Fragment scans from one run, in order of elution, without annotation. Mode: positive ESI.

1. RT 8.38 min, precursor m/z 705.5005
{327.0787, 656},{338.3361, 501},{339.3375, 249},{354.3358, 230},{364.3514, 472},{453.2171, 722},{454.2288, 319},{579.3552, 999},{580.3644, 277},{705.4929, 966}

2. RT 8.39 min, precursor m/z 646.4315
{216.1313, 196},{234.1589, 135},{235.1362, 127},{262.1434, 121},{280.1559, 184},{312.3269, 370},{338.3359, 127},{474.2897, 245},{586.4024, 370},{646.4390, 999}

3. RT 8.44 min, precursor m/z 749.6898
{217.0995, 91},{364.3546, 81},{365.3540, 86},{386.3386, 999},{387.3474, 223},{388.3589, 156},{413.2283, 177},{413.2649, 642},{414.2796, 139},{705.5116, 92}

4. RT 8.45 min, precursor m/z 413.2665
{109.0976, 214},{117.0667, 205},{123.1252, 289},{149.1327, 216},{171.0037, 444},{171.1166, 226},{189.0136, 820},{190.0151, 194},{301.1344, 999},{302.1485, 315}

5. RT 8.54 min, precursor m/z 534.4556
{151.0786, 182},{165.0941, 277},{167.9952, 111},{175.1174, 170},{177.0915, 338},{189.0904, 207},{191.1079, 241},{353.2917, 118},{371.2993, 999},{372.3080, 149}

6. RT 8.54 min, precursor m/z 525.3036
{105.0808, 724},{109.1070, 772},{121.1124, 507},{123.1175, 620},{127.0728, 492},{137.0563, 928},{214.0802, 516},{356.1450, 526},{360.3177, 710},{523.5005, 999}

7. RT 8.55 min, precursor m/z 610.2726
{189.1413, 72},{217.1413, 76},{217.1613, 96},{281.1751, 73},{295.2231, 999},{296.2010, 196},{296.2249, 171},{356.0733, 67},{356.1276, 89},{443.3183, 58}

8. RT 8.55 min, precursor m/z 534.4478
{151.0794, 411},{165.1051, 347},{165.1272, 383},{177.0929, 710},{177.1156, 464},{191.1085, 480},{191.1279, 584},{371.1964, 490},{371.2966, 999},{372.2995, 786}

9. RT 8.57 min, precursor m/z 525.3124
{109.1193, 146},{137.0566, 258},{138.1362, 133},{175.1557, 143},{185.1841, 141},{315.1065, 161},{465.3162, 212},{522.5854, 135},{523.4583, 181},{525.3127, 999}

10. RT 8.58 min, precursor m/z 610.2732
{189.1250, 60},{217.1586, 237},{239.1461, 46},{276.1582, 49},{281.1473, 44},{281.1788, 50},{295.2108, 999},{296.2231, 170},{356.1199, 119},{356.1787, 54}

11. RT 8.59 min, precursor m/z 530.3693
{438.3095, 331},{466.3034, 399},{466.3642, 321},{480.3221, 578},{480.3947, 352},{498.3187, 475},{512.3466, 999},{512.4128, 502},{513.3453, 331},{513.3668, 364}

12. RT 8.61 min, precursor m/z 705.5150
{123.1148, 191},{151.1430, 296},{327.0611, 616},{369.2089, 295},{369.2515, 524},{387.2434, 231},{453.1985, 944},{579.3353, 999},{579.4214, 202},{580.3185, 560}

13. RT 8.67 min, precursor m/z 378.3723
{95.0835, 520},{114.0889, 610},{137.0456, 999},{142.1245, 628},{151.0820, 489},{152.0798, 527},{167.9901, 597},{196.1563, 552},{261.2576, 704},{296.2990, 666}

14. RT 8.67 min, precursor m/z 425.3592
{149.0927, 767},{159.1277, 507},{167.9836, 734},{191.1562, 701},{260.0042, 483},{260.0302, 658},{305.1176, 483},{316.0656, 999},{410.3145, 483},{423.3540, 511}

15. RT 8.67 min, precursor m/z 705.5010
{225.2172, 65},{251.0378, 80},{327.0692, 251},{403.2082, 116},{404.2097, 54},{453.2137, 560},{454.2137, 111},{579.3511, 710},{580.3530, 355},{705.4982, 999}

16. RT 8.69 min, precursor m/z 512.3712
{178.0847, 279},{240.0873, 247},{254.1247, 203},{270.0930, 318},{452.3427, 959},{453.3468, 204},{480.3532, 451},{481.3405, 313},{494.3548, 325},{512.3666, 999}

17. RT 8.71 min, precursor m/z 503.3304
{99.0814, 49},{163.0918, 63},{191.1385, 42},{251.0479, 999},{252.0447, 123},{252.0731, 75},{253.0168, 44},{373.3056, 45},{377.1883, 119},{377.2098, 105}

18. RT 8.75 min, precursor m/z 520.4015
{149.1040, 189},{167.9733, 137},{191.1019, 415},{209.1166, 157},{232.1294, 251},{250.1371, 999},{251.0422, 152},{251.1477, 193},{278.1346, 364},{296.1578, 238}

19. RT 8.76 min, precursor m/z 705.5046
{199.9730, 336},{327.0505, 586},{327.0841, 579},{327.1110, 533},{453.1959, 651},{453.2861, 489},{579.3444, 999},{579.4188, 572},{579.4584, 395},{580.3304, 571}

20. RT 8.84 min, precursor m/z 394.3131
{103.0524, 203},{104.0663, 188},{135.0078, 152},{135.0310, 323},{135.1069, 162},{137.0388, 999},{137.0729, 170},{153.0315, 215},{162.0336, 147},{392.3909, 179}

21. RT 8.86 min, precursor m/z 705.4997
{191.1472, 262},{327.0841, 510},{338.3378, 559},{340.3533, 293},{366.3759, 434},{453.2169, 984},{536.1752, 430},{579.3606, 960},{580.3669, 290},{705.5015, 999}

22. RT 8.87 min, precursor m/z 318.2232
{109.0135, 488},{117.0799, 415},{149.0284, 999},{149.0429, 981},{162.0398, 606},{164.0310, 327},{176.0754, 364},{232.1186, 353},{234.1340, 441},{266.0911, 378}

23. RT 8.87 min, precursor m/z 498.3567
{226.0807, 148},{227.0957, 218},{240.0968, 139},{252.0994, 408},{253.1036, 238},{269.1033, 141},{434.3051, 999},{435.3092, 474},{436.3191, 143},{498.3629, 173}

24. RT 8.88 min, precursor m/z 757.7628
{284.2877, 104},{285.2926, 42},{366.3705, 923},{366.4317, 41},{367.3219, 79},{367.3700, 243},{392.3837, 999},{392.4597, 57},{393.3909, 296}

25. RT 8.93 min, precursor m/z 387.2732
{97.1051, 257},{135.0383, 215},{166.9885, 586},{167.9844, 559},{179.9937, 288},{200.9620, 326},{201.9611, 999},{202.9620, 804},{203.9572, 497},{304.1658, 373}

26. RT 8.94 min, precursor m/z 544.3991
{228.0945, 466},{256.0909, 656},{257.0926, 191},{260.1244, 289},{452.3321, 326},{480.3291, 999},{480.4062, 298},{481.3386, 672},{482.3605, 201},{512.3597, 513}

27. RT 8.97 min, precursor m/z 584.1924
{137.0417, 458},{163.0302, 613},{245.1063, 679},{335.1691, 554},{347.2776, 414},{417.1994, 731},{417.2386, 466},{418.1905, 565},{557.9972, 999},{566.4260, 569}

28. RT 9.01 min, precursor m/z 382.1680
{165.9771, 214},{166.9845, 183},{199.9640, 999},{200.9684, 75},{201.9604, 80},{284.2916, 50},{298.3089, 226},{299.3111, 51},{380.3862, 57}

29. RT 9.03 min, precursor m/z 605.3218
{167.9905, 183},{170.9687, 975},{181.0433, 999},{213.0159, 418},{272.2352, 210},{340.0865, 225},{396.1428, 917},{397.1511, 552},{398.1456, 211},{603.4053, 200}

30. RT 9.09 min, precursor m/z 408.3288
{105.0641, 210},{109.1030, 345},{113.1290, 183},{135.0292, 265},{137.0399, 999},{137.1124, 302},{139.1039, 253},{165.1628, 212},{266.2466, 185},{284.2856, 281}

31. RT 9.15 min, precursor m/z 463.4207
{256.2572, 999},{257.2653, 195},{338.3395, 570},{339.3392, 149}

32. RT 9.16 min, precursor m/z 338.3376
{97.0612, 77},{97.0966, 62},{106.0779, 40},{167.9821, 45},{256.2702, 999},{257.2686, 151},{258.2678, 68}

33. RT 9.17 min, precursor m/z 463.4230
{151.0778, 59},{254.1160, 59},{256.2597, 999},{257.2657, 199},{338.3393, 557},{339.3416, 129},{340.3480, 43}

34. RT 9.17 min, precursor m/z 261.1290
{119.0373, 107},{184.0915, 152},{190.0869, 115},{190.1581, 125},{205.1686, 79},{221.1026, 61},{259.2536, 64},{261.1301, 999}

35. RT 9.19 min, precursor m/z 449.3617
{98.0950, 523},{167.9928, 747},{213.0712, 471},{225.1479, 452},{226.0310, 528},{235.2031, 414},{271.2236, 576},{337.2350, 999},{435.3503, 476},{447.3576, 547}

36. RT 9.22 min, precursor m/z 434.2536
{167.9923, 999},{168.9991, 107},{169.9817, 137},{221.1184, 41}

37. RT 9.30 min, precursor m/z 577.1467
{187.1105, 694},{188.1138, 101},{215.1774, 164},{229.1548, 112},{243.1747, 377},{244.1765, 106},{354.0967, 141},{410.1625, 999},{411.1709, 310},{412.1600, 122}

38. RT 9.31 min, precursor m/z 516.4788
{95.0844, 150},{182.1891, 509},{251.0466, 197},{252.2304, 228},{310.3166, 719},{311.3066, 241},{446.4402, 999},{447.4435, 399},{513.3604, 93},{516.4749, 161}

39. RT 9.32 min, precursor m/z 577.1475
{165.9740, 239},{187.1143, 789},{243.1771, 228},{244.1729, 145},{251.0465, 752},{354.1066, 337},{382.1571, 274},{410.1653, 999},{411.1589, 459},{577.1519, 175}

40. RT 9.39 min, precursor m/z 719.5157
{195.0078, 334},{308.1514, 287},{327.0762, 278},{453.2039, 230},{453.2330, 258},{467.2294, 191},{579.3518, 249},{593.3766, 605},{594.3867, 216},{719.5134, 999}

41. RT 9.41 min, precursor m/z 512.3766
{139.0741, 885},{438.3448, 292},{439.3336, 161},{452.3580, 642},{453.3695, 528},{480.3547, 913},{481.3546, 574},{484.3783, 342},{485.3829, 201},{512.3819, 999}

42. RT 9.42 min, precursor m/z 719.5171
{195.0031, 729},{308.1489, 220},{327.0822, 485},{453.2227, 533},{467.2463, 243},{549.4846, 173},{579.3626, 433},{593.3828, 602},{594.3775, 241},{719.5150, 999}

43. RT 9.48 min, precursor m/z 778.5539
{327.0713, 92},{453.2133, 185},{467.2403, 143},{579.3517, 190},{580.3585, 91},{593.3707, 264},{719.5213, 999},{720.5169, 493},{721.5333, 99},{778.5427, 236}

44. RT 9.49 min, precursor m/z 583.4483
{137.0625, 295},{191.0143, 922},{192.0175, 180},{247.0695, 999},{248.0760, 143},{303.1393, 171},{347.2795, 215},{347.2967, 230},{558.0152, 197},{558.0689, 114}

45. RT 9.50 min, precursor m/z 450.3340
{167.9866, 189},{168.0079, 121},{227.0856, 659},{227.1092, 354},{228.0840, 156},{228.1031, 129},{239.0874, 130},{240.0943, 999},{241.0962, 156},{241.1253, 156}

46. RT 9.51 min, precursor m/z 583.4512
{137.0589, 421},{183.0857, 65},{191.0099, 999},{192.0176, 126},{238.1130, 69},{247.0753, 579},{248.0749, 103},{347.2897, 100},{348.3114, 80},{558.0218, 251}

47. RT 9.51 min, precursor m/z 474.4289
{151.0873, 999},{152.0937, 360},{167.9695, 245},{195.1375, 167},{225.0501, 172},{290.9773, 160},{315.2756, 172},{375.2885, 261},{375.3458, 321},{375.3736, 250}

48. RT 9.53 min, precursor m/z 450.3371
{167.9909, 56},{224.1086, 39},{227.0915, 258},{228.0948, 54},{239.0985, 49},{240.1000, 385},{241.1020, 107},{253.1084, 46},{435.3068, 68},{450.3318, 999}

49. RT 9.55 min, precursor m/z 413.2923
{95.0858, 225},{109.0206, 163},{109.0735, 176},{109.0870, 185},{233.2218, 235},{256.2710, 999},{257.2226, 154},{257.2846, 216},{258.2736, 149},{285.3106, 144}

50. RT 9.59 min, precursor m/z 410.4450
{206.1123, 47},{284.3008, 999},{285.3027, 158},{326.3503, 569},{327.3556, 216},{408.4292, 204}

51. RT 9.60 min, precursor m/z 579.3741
{137.0645, 458},{251.0594, 328},{251.1103, 384},{257.1967, 233},{327.0911, 999},{328.0887, 254},{347.2994, 251},{453.2261, 674},{454.2310, 283},{579.3790, 434}

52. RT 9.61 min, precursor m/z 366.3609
{102.0866, 92},{107.0831, 111},{114.1078, 121},{116.1053, 81},{200.0111, 81},{284.2887, 999},{284.3315, 348},{285.2951, 321},{285.3462, 85},{312.3607, 82}

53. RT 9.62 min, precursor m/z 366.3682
{100.0752, 74},{125.0925, 62},{128.1018, 47},{130.1279, 52},{161.1308, 58},{242.2188, 47},{283.1269, 46},{283.1646, 47},{284.2910, 999},{285.2944, 262}

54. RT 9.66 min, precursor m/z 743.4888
{95.0860, 77},{123.1191, 60},{145.0498, 59},{151.1457, 67},{195.0023, 999},{327.2844, 116},{395.2772, 93},{549.4973, 186},{741.4980, 557},{743.4850, 196}

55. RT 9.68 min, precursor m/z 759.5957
{97.1047, 231},{109.0288, 551},{109.1004, 313},{110.1057, 229},{137.1329, 367},{235.2424, 370},{253.2529, 466},{327.2911, 279},{395.2852, 365},{397.2986, 999}

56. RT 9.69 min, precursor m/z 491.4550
{151.0756, 199},{284.2927, 999},{285.2919, 195},{366.3696, 487},{367.3760, 166}

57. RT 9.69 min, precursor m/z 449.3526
{121.0990, 19},{167.9671, 19},{167.9949, 176},{210.1104, 19},{238.1063, 80},{239.1129, 17},{251.1239, 17},{252.1237, 30},{434.3336, 36},{449.3525, 999}

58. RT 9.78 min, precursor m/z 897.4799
{219.1662, 175},{415.1609, 172},{563.2289, 932},{564.2261, 353},{619.2934, 999},{620.2638, 216},{620.2921, 219},{675.3553, 543},{676.3563, 203},{731.4184, 153}

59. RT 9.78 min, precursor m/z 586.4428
{306.1256, 107},{362.1835, 89},{418.2091, 168},{418.2466, 420},{474.3164, 999},{475.3201, 238},{530.3787, 369},{531.3790, 220},{558.0169, 267},{586.4415, 115}

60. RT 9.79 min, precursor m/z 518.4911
{95.0842, 147},{161.1284, 118},{182.1908, 488},{251.0429, 174},{252.0173, 125},{252.2288, 242},{312.3273, 999},{313.3275, 339},{448.4440, 551},{449.4466, 326}

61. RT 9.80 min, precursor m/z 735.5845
{164.1124, 94},{279.1339, 286},{327.2962, 123},{391.2562, 999},{392.2607, 208},{395.2854, 146},{409.2664, 108},{521.3790, 211},{623.4691, 120},{735.5894, 242}

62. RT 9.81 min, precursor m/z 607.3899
{257.2189, 194},{327.0734, 608},{397.1676, 584},{402.3009, 201},{467.1998, 450},{467.2416, 450},{468.2357, 269},{537.3148, 999},{538.3088, 270},{604.4088, 243}

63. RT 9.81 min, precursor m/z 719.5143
{195.0006, 341},{327.0701, 881},{453.2270, 771},{454.2256, 464},{467.2245, 403},{468.2360, 362},{549.4744, 309},{579.3658, 478},{593.3712, 999},{594.3883, 310}

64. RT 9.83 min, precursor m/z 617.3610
{111.0779, 137},{219.1715, 999},{220.1798, 181},{291.1089, 129},{307.1301, 200},{317.0675, 115},{336.3247, 128},{351.1108, 166},{533.2950, 116},{561.3130, 112}

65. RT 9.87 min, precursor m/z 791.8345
{124.0864, 188},{180.1472, 159},{223.2281, 148},{299.2579, 182},{396.4196, 999},{396.4498, 849},{397.4301, 595},{398.4413, 204},{733.5576, 253},{789.5318, 178}

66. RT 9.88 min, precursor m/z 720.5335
{195.0018, 936},{324.1432, 392},{327.0792, 406},{453.2231, 553},{496.3037, 525},{549.4633, 356},{549.4933, 573},{579.3495, 315},{593.3715, 419},{608.4125, 999}

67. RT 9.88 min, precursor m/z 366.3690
{102.0923, 134},{111.0755, 61},{121.0980, 50},{138.1236, 63},{165.1543, 63},{282.2765, 45},{284.2925, 999},{285.2948, 190},{286.1834, 76},{366.3694, 182}

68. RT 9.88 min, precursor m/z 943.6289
{275.1659, 69},{415.3383, 69},{485.1505, 68},{700.4979, 79},{867.5869, 72},{939.5977, 92},{940.6508, 119},{941.6043, 324},{941.6564, 283},{943.6392, 999}

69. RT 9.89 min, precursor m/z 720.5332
{195.0008, 999},{324.1413, 221},{327.0781, 789},{436.2689, 283},{453.2141, 372},{496.2850, 439},{549.4935, 383},{579.3610, 229},{593.3856, 362},{608.4109, 657}

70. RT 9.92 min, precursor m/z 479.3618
{95.0913, 94},{167.9944, 370},{169.9892, 89},{253.0981, 105},{254.1076, 207},{268.1200, 83},{269.1274, 97},{269.1613, 115},{282.1344, 149},{479.3612, 999}

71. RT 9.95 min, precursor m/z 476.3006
{95.0684, 63},{151.0729, 314},{166.9813, 67},{167.9926, 999},{182.1482, 63},{254.0986, 69},{269.1196, 65},{375.3336, 173},{376.3394, 67},{476.2963, 72}

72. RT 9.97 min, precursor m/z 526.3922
{102.9687, 65},{240.1028, 57},{299.1191, 55},{359.3039, 101},{466.3721, 257},{467.3639, 164},{494.3592, 999},{495.3691, 273},{496.3664, 74},{526.3863, 211}

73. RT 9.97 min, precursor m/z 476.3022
{121.1012, 53},{151.0755, 291},{161.1275, 55},{167.9946, 999},{168.9926, 67},{169.9917, 105},{224.0260, 47},{269.1248, 50},{375.3292, 80},{474.4702, 63}

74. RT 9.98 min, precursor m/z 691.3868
{97.0719, 56},{136.0682, 51},{465.2731, 82},{466.2679, 61},{523.4933, 56},{577.3814, 160},{579.3728, 59},{689.4026, 94},{689.4933, 489},{691.3943, 999}

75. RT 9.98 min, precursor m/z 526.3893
{124.0967, 124},{207.1254, 125},{242.1183, 162},{359.3007, 152},{405.3498, 133},{466.3547, 340},{467.3612, 143},{494.3525, 999},{495.3618, 440},{496.3575, 142}

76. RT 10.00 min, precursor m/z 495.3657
{197.1987, 106},{268.0962, 476},{269.0986, 342},{270.1009, 152},{283.1253, 552},{284.1277, 999},{285.1326, 488},{462.3163, 112},{493.4333, 109},{495.3714, 473}

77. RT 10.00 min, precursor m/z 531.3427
{167.9888, 925},{169.9828, 174},{218.9913, 167},{404.2390, 639},{404.3026, 195},{405.2292, 319},{432.2340, 999},{432.2794, 406},{433.2625, 420},{434.2350, 273}

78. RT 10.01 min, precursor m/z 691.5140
{102.9690, 24},{467.2674, 41},{523.4741, 61},{577.3636, 42},{577.3990, 37},{578.3766, 61},{579.3872, 226},{579.4639, 24},{689.5079, 245},{691.5135, 999}

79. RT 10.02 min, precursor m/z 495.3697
{254.1106, 138},{268.0936, 438},{269.1137, 281},{270.1178, 145},{283.1114, 196},{283.1401, 151},{284.1154, 856},{284.1392, 999},{285.1408, 293},{462.3704, 143}

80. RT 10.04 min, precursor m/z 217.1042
{102.0733, 38},{133.9290, 102},{134.0953, 101},{135.9219, 143},{148.9725, 164},{169.9476, 101},{173.0705, 134},{182.0784, 73},{211.9798, 88},{217.1058, 999}

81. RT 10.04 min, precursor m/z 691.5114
{465.2576, 69},{466.2649, 46},{467.2634, 50},{523.4770, 42},{577.3684, 90},{579.3806, 163},{580.3698, 41},{580.4042, 52},{689.4882, 679},{691.5090, 999}

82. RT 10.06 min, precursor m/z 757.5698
{127.0385, 149},{191.1528, 134},{271.0970, 123},{516.3943, 127},{645.4465, 209},{645.4796, 148},{753.5621, 184},{754.5583, 413},{755.5142, 480},{757.5643, 999}

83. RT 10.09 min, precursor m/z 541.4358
{120.9696, 187},{181.1231, 159},{260.2474, 154},{261.1181, 504},{401.2733, 627},{402.2676, 249},{477.4787, 145},{539.3428, 165},{539.4168, 184},{541.4320, 999}

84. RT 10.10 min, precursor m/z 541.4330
{95.0814, 133},{175.0125, 237},{179.1444, 173},{254.1732, 141},{261.1198, 300},{401.2829, 497},{402.2788, 237},{407.2201, 168},{539.3174, 278},{541.4314, 999}

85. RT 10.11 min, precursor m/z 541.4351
{109.1001, 225},{167.9926, 172},{261.0884, 138},{261.1201, 314},{262.1285, 179},{401.2743, 999},{402.2870, 146},{499.3759, 98},{539.3243, 98},{541.4296, 941}

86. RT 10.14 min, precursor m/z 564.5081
{98.9848, 999},{141.1642, 88},{167.9947, 185},{175.0138, 216},{187.1094, 103},{245.1283, 96},{283.2923, 85},{299.3133, 83},{310.3101, 85},{564.5009, 85}

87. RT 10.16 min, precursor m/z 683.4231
{105.0635, 525},{327.0758, 306},{353.0851, 395},{431.1384, 421},{453.2165, 893},{479.2331, 567},{557.2867, 962},{579.3746, 336},{605.3745, 473},{683.4197, 999}

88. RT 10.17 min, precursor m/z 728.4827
{105.0715, 354},{194.9995, 993},{327.0716, 303},{353.0848, 251},{384.3165, 470},{537.4994, 266},{557.2668, 370},{579.3755, 214},{683.4235, 999},{684.4298, 602}

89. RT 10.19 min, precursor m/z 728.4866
{194.9998, 782},{327.0717, 238},{384.3241, 159},{479.2363, 187},{557.2725, 313},{579.3549, 393},{605.3661, 194},{683.3512, 156},{683.4186, 999},{684.4112, 280}

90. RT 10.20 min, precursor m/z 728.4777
{195.0010, 377},{353.1087, 236},{453.2099, 128},{557.2830, 291},{558.2788, 135},{579.3393, 148},{579.3808, 210},{605.3773, 389},{683.4156, 999},{684.4284, 308}

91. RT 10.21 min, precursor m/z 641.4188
{98.9811, 113},{124.0850, 343},{125.0804, 194},{237.1116, 110},{271.1085, 108},{280.0258, 115},{505.2932, 999},{506.2964, 617},{575.4751, 212},{641.4124, 824}

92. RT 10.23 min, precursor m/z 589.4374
{145.1071, 181},{175.0020, 203},{309.1211, 396},{310.1313, 179},{392.2200, 179},{449.2627, 342},{450.2616, 205},{558.0099, 275},{587.5433, 261},{589.4403, 999}

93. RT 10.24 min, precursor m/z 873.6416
{151.0527, 33},{163.0375, 27},{183.0775, 30},{214.1082, 27},{376.2405, 27},{870.1671, 29},{871.5729, 36},{871.6450, 48},{871.7087, 27},{873.6406, 999}

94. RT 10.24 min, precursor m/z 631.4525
{169.0570, 126},{173.0365, 110},{252.0549, 103},{449.2628, 108},{527.8400, 98},{563.4655, 999},{564.4688, 487},{589.4413, 287},{590.4312, 129},{629.4629, 309}

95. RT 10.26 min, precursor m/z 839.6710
{123.1162, 332},{299.2489, 314},{373.1963, 235},{523.4696, 999},{524.4759, 267},{569.4304, 381},{569.9451, 362},{597.4056, 702},{615.4141, 260},{689.4471, 196}

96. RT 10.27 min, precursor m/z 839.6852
{299.2554, 557},{300.2588, 263},{523.4693, 999},{524.4865, 447},{525.4747, 275},{569.4409, 838},{570.4399, 423},{570.9382, 275},{597.4019, 641},{615.4136, 307}

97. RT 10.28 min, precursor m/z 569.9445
{137.0586, 325},{137.1265, 136},{175.0146, 496},{231.0782, 999},{232.0781, 143},{300.1364, 147},{333.2833, 165},{391.1900, 165},{567.3983, 258},{568.3913, 138}

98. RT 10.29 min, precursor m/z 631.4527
{98.9877, 97},{287.1881, 88},{449.2803, 172},{450.1867, 100},{563.4601, 999},{564.4692, 394},{565.4644, 194},{589.4295, 273},{622.0250, 84},{629.4552, 193}

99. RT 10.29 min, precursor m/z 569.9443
{137.0576, 423},{175.0148, 388},{187.1070, 179},{197.0676, 168},{229.0668, 202},{231.0802, 999},{322.9929, 170},{333.2686, 338},{343.1696, 175},{391.1971, 235}

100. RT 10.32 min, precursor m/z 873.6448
{173.0777, 65},{174.0288, 69},{192.1420, 65},{461.4137, 74},{768.0582, 65},{871.5945, 167},{871.6345, 117},{871.6785, 125},{872.1228, 80},{873.6514, 999}

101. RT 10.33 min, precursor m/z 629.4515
{449.2735, 87},{465.3576, 29},{561.4525, 36},{562.4625, 40},{563.4246, 29},{563.4709, 127},{564.4548, 70},{589.4342, 72},{622.0084, 28},{629.4552, 999}

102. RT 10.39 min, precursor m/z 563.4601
{98.0937, 163},{98.9827, 571},{111.0775, 221},{169.0010, 163},{243.2460, 151},{251.1441, 202},{364.3391, 159},{424.7007, 176},{561.3529, 148},{563.4613, 999}

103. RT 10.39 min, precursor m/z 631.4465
{189.0135, 76},{299.2510, 73},{449.2775, 69},{563.4105, 80},{563.4614, 999},{564.4653, 252},{565.4713, 156},{566.4753, 67},{622.0328, 74},{629.4476, 223}

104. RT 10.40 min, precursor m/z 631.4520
{161.1435, 69},{279.2172, 76},{287.1140, 73},{449.2714, 103},{563.4681, 999},{564.4145, 125},{564.4635, 304},{565.4769, 95},{622.0226, 167},{629.4702, 225}

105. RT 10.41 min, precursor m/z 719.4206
{195.0024, 867},{495.2671, 280},{523.4506, 78},{549.4857, 89},{551.3266, 175},{607.3777, 187},{663.4619, 113},{716.8068, 94},{717.4797, 202},{719.4196, 999}

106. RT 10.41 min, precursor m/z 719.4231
{195.0001, 992},{495.2607, 164},{523.4674, 161},{524.4549, 86},{549.4977, 105},{551.2996, 139},{551.3436, 173},{552.3154, 80},{607.3766, 122},{719.4203, 999}

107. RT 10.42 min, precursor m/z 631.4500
{139.1126, 124},{224.0619, 116},{269.0704, 128},{563.4638, 999},{564.4593, 355},{589.4103, 121},{622.0485, 125},{629.4415, 477},{629.4987, 225},{631.4500, 135}

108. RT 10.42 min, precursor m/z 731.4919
{195.0025, 999},{537.4753, 71},{537.4967, 69},{563.4262, 56},{564.4800, 55},{607.3864, 60},{686.4396, 232},{687.4447, 348},{688.4489, 138},{731.4872, 154}

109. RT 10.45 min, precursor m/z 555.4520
{119.9555, 216},{137.0528, 239},{261.1209, 234},{316.1598, 193},{401.2602, 328},{401.2967, 492},{415.2905, 778},{416.3017, 320},{515.4344, 216},{555.4460, 999}

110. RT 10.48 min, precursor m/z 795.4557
{169.0551, 49},{304.9722, 55},{429.2782, 69},{455.1032, 53},{524.4747, 59},{751.4982, 49},{755.4883, 59},{755.5547, 71},{793.5156, 82},{795.4587, 999}

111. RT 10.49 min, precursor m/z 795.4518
{184.8876, 49},{299.2496, 90},{304.9636, 55},{308.2349, 46},{556.4576, 54},{559.0978, 64},{755.5413, 55},{792.5203, 53},{793.4736, 48},{795.4537, 999}

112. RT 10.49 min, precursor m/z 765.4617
{101.0712, 105},{102.0706, 112},{198.9742, 999},{216.9898, 197},{287.2025, 142},{520.8254, 92},{549.4813, 278},{549.5112, 326},{763.5355, 184},{765.4706, 891}

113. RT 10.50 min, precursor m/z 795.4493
{133.9734, 34},{175.0723, 41},{205.1185, 39},{263.0234, 36},{432.1471, 37},{740.4434, 38},{755.5179, 55},{756.5199, 65},{793.4940, 59},{795.4537, 999}

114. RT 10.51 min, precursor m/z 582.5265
{137.0584, 999},{173.9871, 59},{186.0338, 60},{281.2945, 102},{282.2809, 193},{299.3106, 102},{347.2921, 394},{348.2981, 160},{416.3610, 62},{537.5319, 65}

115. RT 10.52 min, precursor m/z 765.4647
{198.9736, 999},{216.9841, 178},{325.2855, 105},{424.1941, 67},{449.1922, 96},{501.2658, 155},{549.4908, 193},{550.4995, 103},{691.4324, 124},{765.4590, 827}

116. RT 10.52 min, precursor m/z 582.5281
{111.1203, 116},{137.0570, 999},{137.1037, 111},{138.0662, 193},{282.2813, 343},{283.2914, 111},{299.3018, 185},{347.2908, 460},{348.2994, 163},{483.4364, 123}

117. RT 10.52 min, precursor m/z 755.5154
{173.0828, 145},{198.9767, 212},{217.1030, 117},{247.9730, 98},{423.1893, 97},{511.2092, 106},{536.4138, 98},{538.5029, 130},{753.4719, 999},{755.5209, 675}

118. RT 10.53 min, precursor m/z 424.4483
{130.1535, 61},{158.9643, 55},{166.1582, 91},{178.9789, 60},{217.0404, 78},{340.2777, 71},{354.9684, 57},{368.3975, 203},{393.4277, 93},{424.4489, 999}

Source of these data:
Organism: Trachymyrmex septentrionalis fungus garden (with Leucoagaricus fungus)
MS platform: maXis
Sample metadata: material: fungus garden; setting: North Carolina (colony collection site); method: UPLC C18 reversed phase, maXis Q-TOF, ESI positive; extract: dichloromethane-methanol 2:1; latitude and longitude as deposited: 34.39 N, 79.00 W; health: healthy
Title: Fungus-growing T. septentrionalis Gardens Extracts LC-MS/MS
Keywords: Trachymyrmex septentrionalis
